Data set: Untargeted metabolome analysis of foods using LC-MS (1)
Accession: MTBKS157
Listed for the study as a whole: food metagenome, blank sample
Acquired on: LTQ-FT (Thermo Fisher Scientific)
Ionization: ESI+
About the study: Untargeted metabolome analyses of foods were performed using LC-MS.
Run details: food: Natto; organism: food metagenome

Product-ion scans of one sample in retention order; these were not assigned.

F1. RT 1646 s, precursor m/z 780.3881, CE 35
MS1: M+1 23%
<pre>
243.1337(3)
332.3339(3)
340.1776(3)
419.4202(8)
437.2466(100)
536.4196(3)
554.4675(5)
563.6430(2)
564.5038(3)
637.2335(2)
670.8128(2)
675.4134(5)
718.5624(2)
726.3437(5)
744.3843(7)
762.3743(32)
</pre>

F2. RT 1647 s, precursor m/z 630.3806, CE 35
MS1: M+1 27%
<pre>
201.0699(3)
209.2012(3)
226.1323(15)
244.2377(47)
255.7365(3)
282.2049(2)
298.0415(3)
300.1181(3)
313.1682(6)
331.2749(66)
341.3898(3)
369.2357(6)
387.2277(7)
408.3593(5)
426.3248(30)
444.3173(33)
466.3142(5)
484.3025(7)
577.5320(5)
593.6420(3)
594.6069(4)
600.5035(14)
608.4414(3)
612.4191(100)
613.3949(8)
620.4665(2)
621.5338(3)
</pre>

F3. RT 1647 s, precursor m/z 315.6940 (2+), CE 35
<pre>
159.0753(15)
186.9621(39)
300.0169(2)
306.5227(3)
331.1992(5)
444.3305(100)
</pre>

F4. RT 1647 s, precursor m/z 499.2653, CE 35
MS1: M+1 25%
<pre>
156.0960(2)
235.1440(53)
236.1399(12)
253.0841(100)
254.1809(22)
481.2816(4)
482.3091(4)
490.9294(3)
</pre>

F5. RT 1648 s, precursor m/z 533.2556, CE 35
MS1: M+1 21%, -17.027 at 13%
<pre>
199.9868(2)
203.0418(4)
315.1057(12)
316.1843(12)
334.1227(15)
356.2020(4)
367.1703(7)
374.2311(3)
376.8469(2)
383.1461(2)
384.1362(37)
387.0310(5)
402.1655(63)
405.3215(11)
410.3345(2)
419.9113(2)
454.6523(3)
462.2850(4)
469.1513(2)
479.3037(6)
496.6689(3)
497.3633(8)
514.1653(5)
515.3034(100)
523.7712(3)
524.4349(2)
</pre>

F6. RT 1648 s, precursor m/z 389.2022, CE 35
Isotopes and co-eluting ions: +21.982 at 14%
<pre>
132.0728(4)
240.0324(4)
257.1439(4)
258.0680(5)
275.1945(3)
354.1161(3)
371.2107(100)
372.1906(37)
379.7753(7)
</pre>

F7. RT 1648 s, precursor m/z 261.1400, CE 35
<pre>
233.1556(2)
243.1060(100)
244.1007(26)
</pre>

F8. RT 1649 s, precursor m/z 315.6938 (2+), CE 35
<pre>
159.0063(15)
187.0312(32)
306.3937(3)
331.2814(4)
444.3332(100)
</pre>

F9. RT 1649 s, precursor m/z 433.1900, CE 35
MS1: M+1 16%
<pre>
201.0412(2)
203.1193(2)
221.0849(5)
247.1637(16)
251.2573(3)
261.1641(2)
283.9811(12)
285.0738(2)
286.1465(3)
301.3491(4)
302.1335(15)
313.3562(3)
314.2427(3)
327.1002(3)
343.3581(2)
362.0432(2)
369.0687(27)
387.2179(7)
397.0823(49)
414.2646(21)
415.1919(100)
423.3244(5)
424.1223(3)
</pre>

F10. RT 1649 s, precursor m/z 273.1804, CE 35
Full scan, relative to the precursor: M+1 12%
<pre>
156.0891(100)
227.1713(2)
255.0573(6)
263.9677(3)
</pre>

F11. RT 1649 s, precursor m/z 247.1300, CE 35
<pre>
116.0497(3)
131.9862(3)
182.9801(5)
187.0426(3)
201.1497(37)
210.8460(23)
212.0576(7)
219.1620(4)
228.9597(100)
230.0067(12)
237.9684(4)
</pre>

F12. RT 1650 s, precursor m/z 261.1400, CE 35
<pre>
233.2111(3)
243.0655(100)
244.0565(32)
</pre>

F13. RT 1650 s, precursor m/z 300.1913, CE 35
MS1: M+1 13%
<pre>
183.1089(11)
187.0478(100)
210.9829(73)
282.1938(3)
</pre>

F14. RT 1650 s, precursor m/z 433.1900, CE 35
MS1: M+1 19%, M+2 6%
<pre>
215.0920(2)
221.1026(6)
228.0628(2)
229.0742(2)
247.1263(24)
284.0694(14)
300.2477(3)
301.3640(2)
302.1838(15)
314.2224(6)
327.3279(3)
351.0063(2)
369.0620(30)
379.1928(3)
387.1986(8)
397.1802(51)
415.2647(100)
423.6657(6)
424.4225(6)
</pre>

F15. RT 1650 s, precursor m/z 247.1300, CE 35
<pre>
132.0369(3)
183.0819(4)
187.0252(3)
201.0810(32)
210.8918(22)
212.0376(7)
219.1128(3)
228.9547(100)
230.0213(10)
</pre>

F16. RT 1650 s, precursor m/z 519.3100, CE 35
<pre>
201.0312(6)
242.1862(4)
245.1987(2)
260.0687(7)
333.3896(2)
352.2284(3)
354.0344(3)
369.2693(2)
370.1771(7)
371.1593(6)
377.1229(3)
388.1441(7)
399.1460(3)
400.6568(4)
401.3185(3)
406.4758(2)
409.8286(48)
410.7818(4)
411.8978(2)
418.7676(5)
455.3136(5)
456.2466(11)
474.3802(4)
483.3271(25)
484.1990(24)
492.6904(6)
501.1013(100)
502.2841(24)
505.4504(5)
510.1181(42)
</pre>

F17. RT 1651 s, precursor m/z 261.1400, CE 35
<pre>
243.0827(100)
244.0801(38)
</pre>

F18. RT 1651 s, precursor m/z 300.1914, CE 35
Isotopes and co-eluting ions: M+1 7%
<pre>
183.1033(11)
187.0372(100)
211.0742(70)
282.0770(4)
</pre>

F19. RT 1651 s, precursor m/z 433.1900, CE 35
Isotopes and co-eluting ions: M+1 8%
<pre>
221.1539(7)
247.1752(18)
284.0821(13)
302.1741(20)
312.3239(2)
314.1706(3)
343.3180(3)
368.4160(4)
369.2396(26)
387.0168(5)
397.0951(50)
414.4152(20)
415.1956(100)
424.0037(8)
</pre>

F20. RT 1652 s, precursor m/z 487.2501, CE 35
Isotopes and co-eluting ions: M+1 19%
<pre>
289.1937(2)
299.1629(4)
302.1562(3)
317.1674(100)
355.0568(2)
469.1536(19)
470.1912(5)
478.4676(2)
</pre>

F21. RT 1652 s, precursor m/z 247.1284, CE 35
<pre>
132.0082(4)
182.9549(6)
186.9679(3)
201.1383(35)
210.8644(25)
212.1277(9)
219.0943(2)
229.0392(100)
230.0189(13)
</pre>

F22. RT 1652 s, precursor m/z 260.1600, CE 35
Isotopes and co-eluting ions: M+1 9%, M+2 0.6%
<pre>
243.1102(100)
244.1994(34)
</pre>

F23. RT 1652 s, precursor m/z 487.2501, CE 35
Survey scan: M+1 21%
<pre>
212.0810(3)
299.2284(5)
302.1532(7)
303.2282(3)
317.1778(100)
379.0883(3)
468.3536(4)
469.3038(22)
470.3505(6)
477.5835(5)
478.3182(4)
478.9219(3)
</pre>

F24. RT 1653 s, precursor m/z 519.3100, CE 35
<pre>
201.0741(7)
243.2894(2)
260.0828(8)
301.2543(3)
370.1792(11)
371.1777(4)
377.3626(5)
388.3356(10)
399.1317(3)
409.9005(68)
411.0225(3)
417.1814(2)
418.7239(3)
419.4352(2)
455.2206(3)
456.2529(8)
466.3437(4)
474.4409(4)
483.2938(15)
484.2625(16)
492.1204(3)
496.9284(2)
501.0583(100)
502.1014(14)
505.5003(4)
510.0223(39)
510.9742(4)
</pre>

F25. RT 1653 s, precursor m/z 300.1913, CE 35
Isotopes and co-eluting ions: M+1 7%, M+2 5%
<pre>
183.1897(10)
187.1183(100)
210.9683(86)
282.3327(3)
291.1587(3)
</pre>

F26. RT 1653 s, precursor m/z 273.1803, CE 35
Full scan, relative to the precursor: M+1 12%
<pre>
156.0687(100)
227.0383(2)
255.1516(4)
264.1965(3)
</pre>

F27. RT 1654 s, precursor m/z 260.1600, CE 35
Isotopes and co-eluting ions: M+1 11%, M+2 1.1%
<pre>
243.1134(100)
244.1956(35)
</pre>

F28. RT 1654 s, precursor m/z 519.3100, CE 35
<pre>
200.9401(6)
242.1872(3)
260.1125(13)
301.2548(2)
370.1404(8)
371.1699(7)
377.3103(4)
388.2393(7)
400.8597(9)
401.9073(6)
409.8610(76)
410.9259(5)
413.3696(3)
417.0652(3)
418.6929(5)
437.6612(2)
438.2875(2)
453.1468(3)
455.3729(2)
456.1810(10)
462.2277(6)
483.3134(21)
484.1574(16)
492.0699(4)
496.5889(4)
500.4935(7)
501.1123(100)
502.0799(20)
504.0224(2)
505.5030(3)
506.7460(4)
510.0836(38)
510.9442(6)
</pre>

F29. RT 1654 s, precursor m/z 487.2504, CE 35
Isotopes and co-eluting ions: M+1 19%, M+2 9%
<pre>
289.1790(3)
299.3495(7)
302.1214(8)
317.2314(100)
340.3178(2)
341.3591(2)
378.8753(4)
468.6777(5)
469.3057(19)
470.3683(9)
477.6963(6)
478.5359(6)
</pre>

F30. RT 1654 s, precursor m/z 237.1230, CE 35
<pre>
119.9327(100)
191.1054(4)
219.0721(4)
220.0573(7)
</pre>

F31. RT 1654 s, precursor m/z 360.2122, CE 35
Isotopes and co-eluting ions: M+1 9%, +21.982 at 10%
<pre>
148.0007(10)
185.0944(17)
199.0310(3)
208.9362(4)
212.9900(100)
227.1430(20)
228.1364(2)
242.9534(3)
270.0206(2)
342.0539(11)
350.9536(16)
</pre>

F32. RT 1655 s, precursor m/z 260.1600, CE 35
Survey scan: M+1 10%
<pre>
242.1782(100)
243.1087(84)
</pre>

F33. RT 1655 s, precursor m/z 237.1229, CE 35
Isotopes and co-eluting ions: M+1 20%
<pre>
119.9700(100)
190.9942(3)
219.0696(5)
220.0335(6)
</pre>

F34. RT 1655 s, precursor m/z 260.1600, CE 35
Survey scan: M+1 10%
<pre>
243.1223(100)
244.1052(46)
251.7829(6)
252.7760(5)
255.0243(2)
</pre>

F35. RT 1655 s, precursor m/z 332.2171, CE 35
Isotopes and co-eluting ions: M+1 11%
<pre>
185.1167(5)
197.2384(2)
200.0937(4)
201.0451(4)
213.0328(60)
215.0794(5)
218.9265(3)
227.1067(12)
233.1216(3)
243.0776(100)
261.2788(3)
285.9052(2)
295.3472(3)
304.2036(2)
309.8253(3)
312.9968(3)
314.3020(58)
316.1824(2)
323.3323(11)
325.6879(6)
</pre>

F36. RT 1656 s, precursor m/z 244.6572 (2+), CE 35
<pre>
72.0209(3)
198.0701(4)
201.0258(4)
221.6284(7)
226.0492(5)
227.0715(4)
229.1447(10)
235.7932(21)
260.2128(15)
371.3153(17)
375.2849(33)
389.2886(100)
390.2715(3)
</pre>

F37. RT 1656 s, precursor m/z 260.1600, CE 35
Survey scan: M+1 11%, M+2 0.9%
<pre>
242.1530(100)
243.0692(82)
</pre>

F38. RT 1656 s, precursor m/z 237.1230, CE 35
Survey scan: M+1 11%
<pre>
120.0410(100)
191.0771(4)
219.0654(4)
220.0962(4)
</pre>

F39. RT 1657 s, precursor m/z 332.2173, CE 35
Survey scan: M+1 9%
<pre>
148.0713(2)
185.1040(5)
212.9508(68)
215.0201(7)
227.1145(12)
233.1926(6)
243.1339(100)
286.1442(3)
299.9663(5)
301.1059(2)
314.1642(69)
320.0899(4)
322.7625(12)
323.7157(6)
326.3010(5)
</pre>

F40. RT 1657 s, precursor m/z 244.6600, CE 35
<pre>
71.9584(14)
86.0371(13)
129.0852(14)
133.0251(7)
147.0383(4)
181.0508(3)
197.1018(8)
198.1072(33)
199.1464(6)
201.1897(29)
222.2070(17)
226.0546(38)
227.0667(23)
229.1542(100)
230.0853(2)
235.7367(96)
237.9612(5)
</pre>
